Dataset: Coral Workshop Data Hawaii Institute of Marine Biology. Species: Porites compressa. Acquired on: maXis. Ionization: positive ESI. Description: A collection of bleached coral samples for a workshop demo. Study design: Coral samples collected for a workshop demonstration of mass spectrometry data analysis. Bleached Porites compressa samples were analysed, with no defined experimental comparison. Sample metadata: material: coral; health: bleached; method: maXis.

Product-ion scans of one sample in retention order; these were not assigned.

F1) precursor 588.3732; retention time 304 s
# Ion m/z|rel. int.
184.074|999
476.799|211
185.083|181
184.028|141
520.314|134
387.871|128
347.177|125
186.083|123
430.955|123
536.481|123
492.810|121
522.873|121
125.002|119
337.387|107

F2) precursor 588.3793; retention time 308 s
# Ion m/z|rel. int.
184.076|999
104.106|471
588.371|273
405.303|235
388.961|172
244.187|165
390.407|161
346.392|148
570.364|145
387.275|143
485.276|139
572.365|136
179.150|127
185.070|127

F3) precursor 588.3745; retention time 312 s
# Ion m/z|rel. int.
184.075|999
185.076|369
418.303|188
258.109|156
98.988|153
276.134|143
440.840|143
409.256|139
480.819|139
261.121|131
399.838|131
405.286|124
471.858|121
468.246|116

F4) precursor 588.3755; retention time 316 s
# Ion m/z|rel. int.
184.074|999
104.109|553
357.288|218
446.953|218
570.351|208
256.100|205
294.141|205
386.911|194
405.309|194
454.793|191
485.264|188
504.277|188
375.292|184
300.917|181

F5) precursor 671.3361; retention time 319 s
# Ion m/z|rel. int.
263.135|999
460.232|970
239.070|942
555.058|928
215.175|828
536.388|828
556.790|742
511.279|728
490.317|685
427.273|671
542.749|671
295.863|628
336.178|614
233.190|585

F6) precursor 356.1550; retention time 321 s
# Ion m/z|rel. int.
275.121|999
156.037|632
158.998|428
182.032|342
183.046|325
293.053|313
356.150|287
138.023|285
147.031|262
194.095|244
261.023|229
228.060|211
119.088|209
191.038|209

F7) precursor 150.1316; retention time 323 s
# Ion m/z|rel. int.
135.105|999
134.097|450
120.083|222
150.129|92
118.066|62
107.087|59
148.117|47
122.097|42
133.090|38
108.080|37
116.063|37
136.108|33
135.984|33
92.049|32

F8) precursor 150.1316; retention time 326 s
# Ion m/z|rel. int.
135.105|999
134.097|874
120.081|241
150.128|209
106.064|118
136.107|96
148.113|86
106.078|85
110.056|75
107.076|72
120.944|67
121.087|66
93.070|65
138.962|64

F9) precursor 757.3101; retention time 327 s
# Ion m/z|rel. int.
455.106|999
321.048|447
437.094|228
713.312|210
293.052|171
456.112|119
363.064|114
711.301|111
322.050|107
714.317|102
189.011|95
310.051|94
438.099|93
339.027|84

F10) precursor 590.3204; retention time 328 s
# Ion m/z|rel. int.
405.299|999
406.307|350
349.273|273
331.260|265
184.076|180
293.204|147
418.285|130
175.147|117
357.263|109
289.219|108
106.049|99
119.086|97
179.062|97
407.298|97

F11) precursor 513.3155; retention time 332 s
# Ion m/z|rel. int.
184.075|999
161.130|708
105.072|455
119.087|427
107.088|286
131.083|286
159.120|265
171.112|258
215.180|255
121.097|224
133.102|213
241.192|205
259.205|198
147.118|193

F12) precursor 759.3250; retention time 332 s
# Ion m/z|rel. int.
321.048|999
713.305|599
339.057|548
323.062|441
381.065|441
437.092|427
714.303|389
455.110|369
261.030|362
438.094|362
456.116|348
293.058|324
551.256|265
535.287|255

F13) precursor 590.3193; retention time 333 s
# Ion m/z|rel. int.
331.263|999
405.299|699
503.276|631
485.269|592
184.075|345
179.147|332
504.284|324
173.022|313
332.269|281
175.148|268
418.288|230
106.051|213
349.272|205
387.281|194

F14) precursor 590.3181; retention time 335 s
# Ion m/z|rel. int.
184.074|999
104.108|423
405.298|356
588.372|338
503.275|304
485.267|294
331.265|160
418.291|147
173.024|143
185.074|139
406.305|132
387.286|128
186.080|123
423.314|122

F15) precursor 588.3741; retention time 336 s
# Ion m/z|rel. int.
184.073|999
104.109|509
588.366|302
175.151|243
155.011|174
459.144|165
471.810|160
503.268|149
105.109|142
302.888|135
331.254|128
405.297|126
344.084|124
349.287|121

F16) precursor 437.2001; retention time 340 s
# Ion m/z|rel. int.
437.196|999
290.069|128
359.997|119
188.923|111
329.830|99
127.042|97
255.177|93
380.879|93
210.067|92
309.883|92
338.895|92
204.890|90
255.883|86
254.050|84

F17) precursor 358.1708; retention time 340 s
# Ion m/z|rel. int.
277.139|999
228.057|879
156.037|780
358.165|565
237.061|509
293.055|327
147.032|290
162.085|264
297.070|247
311.061|247
294.051|243
158.996|234
294.868|232
349.163|232

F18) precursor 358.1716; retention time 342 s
# Ion m/z|rel. int.
156.036|999
277.132|961
228.058|811
293.056|649
147.031|426
191.039|407
311.069|356
237.061|340
182.037|328
158.996|312
196.112|309
317.175|286
174.035|277
165.044|267

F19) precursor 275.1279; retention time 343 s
# Ion m/z|rel. int.
131.002|999
156.037|943
149.012|709
147.033|285
117.071|236
227.018|232
191.021|221
110.011|205
158.996|202
157.074|200
96.019|193
97.030|191
107.085|188
119.086|177

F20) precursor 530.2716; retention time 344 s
# Ion m/z|rel. int.
473.247|999
285.247|890
507.999|682
395.329|643
333.018|633
347.392|623
474.238|623
331.168|613
473.265|603
184.071|583
241.025|583
430.269|544
324.890|524
371.917|514

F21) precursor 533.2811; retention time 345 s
# Ion m/z|rel. int.
513.238|999
151.113|840
486.807|792
397.369|755
104.115|707
207.144|682
292.127|682
404.847|682
499.779|682
183.785|670
304.903|670
443.656|670
259.083|658
371.213|646

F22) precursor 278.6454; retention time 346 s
# Ion m/z|rel. int.
184.075|999
124.999|470
112.991|429
240.100|421
130.026|308
210.971|308
166.056|300
134.993|284
183.117|276
132.006|263
104.107|247
162.943|229
134.941|218
158.032|184

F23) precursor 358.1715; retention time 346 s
# Ion m/z|rel. int.
293.055|999
277.134|927
228.055|731
147.034|704
311.064|642
156.041|539
294.105|470
268.125|419
196.111|412
219.015|412
191.037|409
131.002|405
205.112|391
158.996|323

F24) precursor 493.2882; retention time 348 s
# Ion m/z|rel. int.
184.073|999
121.106|282
183.118|196
131.086|154
272.882|142
103.040|138
97.035|134
143.093|132
382.807|130
277.206|128
329.273|126
186.075|124
91.058|122
163.077|122

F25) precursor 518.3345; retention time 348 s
# Ion m/z|rel. int.
184.074|999
185.076|156
406.847|130
311.255|112
277.087|76
501.328|74
500.304|72
163.015|69
264.020|69
146.982|68
104.107|67
234.062|66
310.135|66
341.935|66

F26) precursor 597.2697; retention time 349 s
# Ion m/z|rel. int.
315.162|999
293.055|751
275.045|630
313.146|506
311.069|427
159.001|424
199.027|327
219.022|320
217.037|272
552.253|265
268.055|262
185.018|255
533.274|251
205.047|248

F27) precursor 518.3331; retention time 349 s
# Ion m/z|rel. int.
184.076|999
104.109|455
185.080|227
386.852|132
481.093|128
146.986|122
195.000|122
315.160|122
215.055|120
415.370|116
207.110|114
218.919|114
164.986|112
315.874|112

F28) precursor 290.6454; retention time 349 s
# Ion m/z|rel. int.
184.074|999
112.993|748
104.107|657
162.948|352
125.001|339
240.100|321
210.967|290
208.006|244
192.961|242
252.094|214
166.064|210
180.959|208
158.040|183
258.041|183

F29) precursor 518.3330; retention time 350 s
# Ion m/z|rel. int.
184.074|999
104.108|260
166.062|38
185.077|35
125.001|32
258.109|31
500.313|29
105.112|20
501.317|19
199.038|17
443.254|17
259.117|15
186.108|14
336.264|14

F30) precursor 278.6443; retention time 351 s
# Ion m/z|rel. int.
184.074|999
162.948|616
112.991|524
136.930|383
104.108|338
240.093|282
210.975|269
131.001|262
236.982|258
180.956|251
125.003|246
119.017|226
194.934|202
198.976|199

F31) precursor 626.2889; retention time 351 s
# Ion m/z|rel. int.
104.108|999
341.178|451
524.245|382
499.267|241
262.084|222
185.110|210
342.186|210
540.297|207
423.809|200
581.268|197
154.046|188
372.417|188
513.784|179
558.346|172

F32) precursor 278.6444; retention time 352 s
# Ion m/z|rel. int.
184.074|999
104.107|709
112.992|684
228.984|374
162.947|290
180.960|285
118.923|244
192.957|236
236.980|236
210.964|219
125.000|208
244.022|196
240.102|188
244.934|186

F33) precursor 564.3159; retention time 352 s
# Ion m/z|rel. int.
505.231|999
104.109|522
506.234|398
146.980|202
524.258|137
564.313|132
507.236|123
124.076|121
510.254|121
105.119|114
331.053|112
221.013|108
342.853|105
442.496|105

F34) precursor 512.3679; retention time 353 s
# Ion m/z|rel. int.
104.108|999
132.104|403
147.121|392
178.106|363
259.205|332
163.149|293
159.117|271
189.161|262
176.156|242
121.105|240
135.118|240
171.116|237
119.085|220
91.053|215

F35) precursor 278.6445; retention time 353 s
# Ion m/z|rel. int.
131.004|999
156.037|587
147.032|578
245.031|335
98.977|323
132.008|314
152.951|292
177.009|292
107.084|286
131.080|283
112.991|277
200.997|274
251.929|255
233.033|252

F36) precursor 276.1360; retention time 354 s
# Ion m/z|rel. int.
131.003|999
156.038|597
149.012|549
105.070|266
147.033|250
191.023|213
119.086|212
203.023|192
97.030|177
112.992|170
158.997|162
173.014|147
95.083|131
117.076|131

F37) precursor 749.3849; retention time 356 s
# Ion m/z|rel. int.
593.919|999
410.021|962
464.841|962
275.040|888
587.312|851
575.751|814
569.242|796
697.764|796
592.731|777
664.345|777
471.399|758
425.264|685
535.268|648
739.133|592

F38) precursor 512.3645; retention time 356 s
# Ion m/z|rel. int.
104.110|999
132.100|419
217.202|304
445.002|304
143.086|295
302.147|295
242.102|286
105.112|281
175.157|272
427.096|272
259.204|267
293.152|258
240.099|253
392.820|249

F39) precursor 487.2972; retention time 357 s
# Ion m/z|rel. int.
411.856|999
453.828|927
330.933|898
166.022|884
185.037|869
341.070|869
409.823|840
203.055|825
259.083|825
361.399|825
294.055|768
389.353|724
469.331|724
158.985|709

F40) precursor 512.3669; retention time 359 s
# Ion m/z|rel. int.
104.108|999
132.104|498
105.108|75
267.059|69
336.258|67
470.798|67
140.961|63
175.113|61
106.117|60
162.942|60
346.858|59
348.082|59
424.357|58
259.121|54

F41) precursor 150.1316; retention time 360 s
# Ion m/z|rel. int.
135.105|999
134.097|644
136.110|306
150.128|234
120.083|198
117.072|56
135.035|50
119.065|48
135.969|43
108.090|40
116.931|40
118.063|37
106.067|37
121.087|37

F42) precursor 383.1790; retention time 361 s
# Ion m/z|rel. int.
302.146|999
293.050|699
219.058|690
221.120|668
367.205|421
156.034|403
147.031|381
228.059|353
158.998|319
247.105|306
182.033|303
170.997|278
186.105|269
342.105|269

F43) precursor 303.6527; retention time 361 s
# Ion m/z|rel. int.
184.075|999
240.100|726
125.002|529
181.028|315
136.931|235
198.968|220
166.065|213
192.956|198
224.109|181
104.105|171
231.068|166
263.897|166
205.050|161
112.992|155

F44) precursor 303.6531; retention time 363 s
# Ion m/z|rel. int.
240.098|999
184.076|823
125.001|398
162.947|339
109.100|302
166.063|265
107.088|245
181.027|223
264.043|188
121.101|178
228.990|178
293.019|176
238.093|163
91.058|161

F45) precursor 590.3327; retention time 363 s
# Ion m/z|rel. int.
146.983|999
531.249|618
532.250|430
407.252|381
385.275|348
187.146|317
408.256|208
177.009|144
473.267|144
258.142|135
384.046|135
105.067|131
385.319|131
525.821|131

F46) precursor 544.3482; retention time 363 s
# Ion m/z|rel. int.
184.075|999
483.247|761
104.109|525
484.251|325
146.981|240
410.391|183
185.078|147
365.160|136
186.080|132
147.116|130
436.866|130
382.791|123
499.129|123
408.672|121

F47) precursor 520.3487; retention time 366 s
# Ion m/z|rel. int.
184.073|999
104.105|555
422.174|195
520.345|192
97.027|160
132.088|160
327.131|157
341.225|157
199.041|152
500.294|152
105.112|149
120.089|149
492.840|146
354.839|129

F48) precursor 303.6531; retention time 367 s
# Ion m/z|rel. int.
184.074|999
104.108|749
136.934|369
154.943|348
192.958|319
112.990|287
180.956|284
158.042|273
124.999|244
212.238|241
137.031|239
246.985|237
185.081|232
240.097|232

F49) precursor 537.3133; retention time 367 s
# Ion m/z|rel. int.
104.107|999
314.143|540
411.892|522
158.965|495
131.088|477
174.088|468
442.817|468
259.086|459
477.293|459
306.148|450
388.215|450
227.103|441
305.887|441
535.291|441

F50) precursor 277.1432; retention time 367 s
# Ion m/z|rel. int.
131.002|999
156.035|631
134.947|311
217.038|282
191.021|263
132.031|260
149.027|260
129.019|250
212.952|241
102.016|231
194.913|228
152.948|219
165.044|219
131.088|216

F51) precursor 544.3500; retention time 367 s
# Ion m/z|rel. int.
184.076|999
104.108|247
185.070|129
526.315|110
436.849|93
384.893|91
369.139|89
503.389|89
181.022|87
95.016|84
186.083|84
259.121|81
280.873|80
467.254|80

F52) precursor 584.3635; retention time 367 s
# Ion m/z|rel. int.
525.283|999
526.276|178
238.975|118
481.249|110
104.108|108
562.363|108
425.266|106
507.231|90
175.048|88
430.326|76
513.302|76
237.083|75
527.295|75
171.034|74

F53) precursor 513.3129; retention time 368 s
# Ion m/z|rel. int.
184.075|999
272.068|645
298.859|645
389.860|599
109.106|581
448.443|581
358.828|554
473.818|545
433.851|527
107.970|509
377.170|509
128.994|500
203.046|500
314.683|500

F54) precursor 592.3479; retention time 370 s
# Ion m/z|rel. int.
146.982|999
533.266|843
387.292|540
409.270|255
534.272|240
388.292|165
532.253|146
176.986|137
410.275|105
389.296|100
525.291|97
531.240|91
104.104|84
164.997|80

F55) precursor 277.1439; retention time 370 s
# Ion m/z|rel. int.
131.002|999
156.036|418
147.031|307
180.950|186
217.042|175
98.978|172
149.014|169
112.990|167
212.950|156
195.910|138
93.072|135
173.015|130
107.082|122
134.945|119

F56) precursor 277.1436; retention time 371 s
# Ion m/z|rel. int.
131.002|999
112.993|390
147.031|364
191.018|347
156.038|345
149.015|331
196.110|319
158.998|253
187.107|219
212.949|208
173.018|198
227.026|188
115.982|170
119.085|168

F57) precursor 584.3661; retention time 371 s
# Ion m/z|rel. int.
525.282|999
526.284|343
527.287|143
481.255|138
425.267|87
367.198|66
104.108|55
528.286|50
483.254|35
544.376|34
562.378|34
482.251|34
423.166|28
478.021|27

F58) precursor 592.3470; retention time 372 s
# Ion m/z|rel. int.
533.264|999
146.985|484
387.286|445
534.260|414
507.243|320
104.108|281
490.230|273
147.986|234
533.144|180
531.252|172
508.241|169
429.465|166
497.588|164
384.169|161

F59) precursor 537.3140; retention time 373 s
# Ion m/z|rel. int.
477.294|999
413.770|883
317.220|869
369.251|854
402.896|840
104.108|796
291.043|753
349.194|739
301.100|724
327.975|724
391.867|695
410.836|666
257.043|608
534.284|608

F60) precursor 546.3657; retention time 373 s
# Ion m/z|rel. int.
184.076|999
104.109|196
544.415|145
505.209|143
135.009|106
203.046|105
158.998|103
293.172|103
125.002|100
345.873|100
363.290|100
462.065|100
240.109|96
136.938|95

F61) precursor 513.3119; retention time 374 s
# Ion m/z|rel. int.
184.077|999
236.117|727
104.109|696
339.856|696
158.996|646
275.044|646
297.894|626
185.044|616
390.863|605
370.867|596
311.188|575
313.199|575
265.144|545
346.017|545

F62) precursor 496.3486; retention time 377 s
# Ion m/z|rel. int.
184.074|999
104.108|335
185.078|143
313.277|126
125.001|71
353.820|61
478.330|61
297.203|53
109.102|52
308.175|52
394.862|51
390.858|47
337.877|46
314.269|46

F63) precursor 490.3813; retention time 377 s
# Ion m/z|rel. int.
490.376|999
104.108|609
132.103|441
178.109|280
382.850|136
415.094|96
105.116|94
424.755|88
239.233|84
472.363|84
456.197|81
313.283|79
385.127|79
488.342|79

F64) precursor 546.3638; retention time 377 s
# Ion m/z|rel. int.
184.074|999
104.107|280
185.077|149
125.002|120
546.356|107
258.106|83
363.287|72
528.343|69
260.065|61
420.826|59
186.080|57
485.244|57
259.113|56
340.288|54

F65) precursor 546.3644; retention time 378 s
# Ion m/z|rel. int.
184.074|999
104.109|370
339.289|239
340.301|224
376.301|204
185.082|192
289.243|178
145.100|166
432.857|166
500.235|160
528.346|160
529.341|154
143.145|151
271.235|149

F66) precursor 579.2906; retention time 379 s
# Ion m/z|rel. int.
353.268|999
249.006|269
354.270|144
341.045|134
399.849|120
230.992|104
192.109|101
372.820|99
245.003|98
440.330|96
146.973|95
215.961|95
176.986|93
338.411|92

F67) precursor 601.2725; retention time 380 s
# Ion m/z|rel. int.
601.264|999
373.247|113
539.791|77
299.173|71
496.191|71
306.999|70
345.020|69
460.937|68
345.240|66
127.060|65
289.003|64
325.216|63
507.219|62
471.201|60

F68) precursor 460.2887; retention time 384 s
# Ion m/z|rel. int.
417.237|999
176.993|811
418.242|308
120.966|205
399.229|176
337.271|152
177.992|134
195.003|131
419.242|80
409.255|75
195.108|74
381.955|73
164.015|67
204.045|63

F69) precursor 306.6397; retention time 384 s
# Ion m/z|rel. int.
136.932|999
240.107|430
154.942|416
211.964|380
104.106|333
213.975|305
192.955|300
210.973|283
121.105|272
223.968|264
228.981|247
135.120|208
235.088|194
134.109|191

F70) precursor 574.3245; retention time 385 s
# Ion m/z|rel. int.
184.074|999
389.304|647
185.078|155
390.309|134
104.106|64
445.268|61
109.103|59
125.000|49
121.106|46
186.080|46
313.273|42
131.085|41
504.331|40
123.118|37

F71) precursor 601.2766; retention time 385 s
# Ion m/z|rel. int.
599.228|999
183.128|749
558.773|634
445.309|615
101.057|571
270.972|571
364.250|571
198.978|553
341.214|517
439.040|517
262.019|508
266.981|500
291.128|500
115.036|482

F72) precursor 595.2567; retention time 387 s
# Ion m/z|rel. int.
282.980|999
389.304|913
184.077|627
207.998|505
536.282|500
331.219|454
577.226|439
146.981|403
536.308|388
559.253|352
576.238|337
125.000|326
484.215|326
409.002|321

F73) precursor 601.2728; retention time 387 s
# Ion m/z|rel. int.
268.988|999
598.234|921
451.305|853
343.018|824
174.014|737
437.686|698
173.094|621
396.878|611
492.204|592
499.270|592
511.067|582
339.837|572
275.046|524
235.090|504

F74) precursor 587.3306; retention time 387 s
# Ion m/z|rel. int.
184.073|999
480.081|824
529.304|649
405.291|639
489.841|598
107.084|577
482.766|577
416.303|567
353.259|525
446.730|515
304.240|494
173.024|484
491.763|484
252.988|464

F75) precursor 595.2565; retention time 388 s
# Ion m/z|rel. int.
509.266|999
595.251|894
389.308|424
207.999|412
146.981|386
264.970|303
535.285|294
491.258|284
492.038|246
492.262|243
510.264|220
104.108|201
390.298|198
411.830|191

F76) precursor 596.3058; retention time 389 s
# Ion m/z|rel. int.
509.263|999
510.266|433
596.300|338
207.999|315
491.251|308
389.307|281
535.281|279
195.007|257
536.281|200
104.111|188
507.224|171
120.970|130
176.993|121
411.289|110

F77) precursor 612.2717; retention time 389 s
# Ion m/z|rel. int.
507.218|999
525.232|545
508.227|234
371.226|130
526.234|123
447.147|101
372.231|97
546.992|95
527.236|81
104.101|77
510.232|76
295.197|74
371.170|70
244.057|69

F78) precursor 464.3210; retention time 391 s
# Ion m/z|rel. int.
292.299|999
310.308|380
293.300|269
321.312|188
158.925|152
391.272|150
144.080|147
312.016|145
219.137|140
155.013|137
196.205|137
254.878|137
173.021|134
370.039|134

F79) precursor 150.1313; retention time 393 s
# Ion m/z|rel. int.
135.105|999
134.097|566
136.108|160
120.082|158
150.128|119
121.084|79
105.069|45
118.066|43
107.074|40
106.067|34
116.935|25
103.084|23
108.080|22
132.077|21

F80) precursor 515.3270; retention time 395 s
# Ion m/z|rel. int.
515.320|999
107.049|95
192.109|83
311.085|81
259.070|75
452.816|75
299.210|73
501.404|72
201.048|71
411.001|71
450.249|68
294.055|67
314.157|67
104.111|65

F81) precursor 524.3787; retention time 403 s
# Ion m/z|rel. int.
184.072|999
341.304|154
185.079|126
308.920|112
471.874|103
173.029|102
125.006|95
316.960|86
354.280|85
342.310|78
216.912|76
285.283|75
301.887|75
386.159|75

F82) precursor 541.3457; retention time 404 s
# Ion m/z|rel. int.
173.985|999
223.102|827
229.072|769
140.144|746
292.896|712
371.165|678
433.971|678
386.476|666
457.813|666
184.077|654
388.890|654
507.518|632
339.969|620
404.474|608

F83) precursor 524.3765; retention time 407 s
# Ion m/z|rel. int.
184.075|999
341.304|376
104.107|276
185.077|157
524.379|115
507.362|108
249.219|94
155.009|89
345.018|82
186.071|78
322.108|78
386.855|78
258.110|77
376.849|77

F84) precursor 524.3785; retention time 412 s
# Ion m/z|rel. int.
184.075|999
341.305|811
104.109|519
342.312|373
185.081|273
199.039|255
374.789|246
507.357|243
155.024|219
445.973|219
238.938|200
173.018|194
363.222|194
349.870|188

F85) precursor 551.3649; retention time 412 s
# Ion m/z|rel. int.
184.073|999
461.246|534
475.339|527
341.306|500
120.054|472
342.310|452
444.797|438
367.333|404
267.166|397
226.960|369
460.804|369
491.251|369
344.316|356
194.994|349

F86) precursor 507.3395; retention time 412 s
# Ion m/z|rel. int.
421.831|999
275.271|924
407.824|924
368.318|820
155.009|775
417.848|761
188.073|730
376.861|730
452.866|716
406.815|656
395.274|641
364.208|611
268.893|597
446.843|581

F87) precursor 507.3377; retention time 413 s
# Ion m/z|rel. int.
354.854|999
200.104|823
318.856|811
446.368|788
373.250|682
145.109|646
251.910|611
236.946|599
321.862|599
367.315|599
364.824|564
232.928|553
228.924|517
443.258|505

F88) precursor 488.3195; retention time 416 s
# Ion m/z|rel. int.
445.269|999
176.994|615
446.269|150
365.302|135
146.002|82
178.004|71
427.256|63
308.931|59
461.222|56
195.002|52
252.916|48
97.032|46
337.168|45
118.919|43

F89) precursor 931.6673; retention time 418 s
# Ion m/z|rel. int.
466.328|999
467.328|424
468.340|127
198.051|92
488.317|89
158.970|80
142.021|76
809.685|76
914.213|76
423.258|71
392.303|64
511.374|63
312.332|61
375.259|61

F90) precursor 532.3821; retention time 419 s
# Ion m/z|rel. int.
473.302|999
104.109|261
475.297|140
474.297|127
473.349|121
388.848|119
263.086|105
471.265|105
472.289|105
141.164|103
337.840|101
388.356|101
474.398|100
170.972|98

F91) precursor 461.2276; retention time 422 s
# Ion m/z|rel. int.
341.179|999
342.188|434
301.801|251
331.850|245
459.301|224
344.150|217
344.331|217
418.857|210
289.111|203
107.974|193
274.783|172
350.891|169
379.160|169
118.915|162
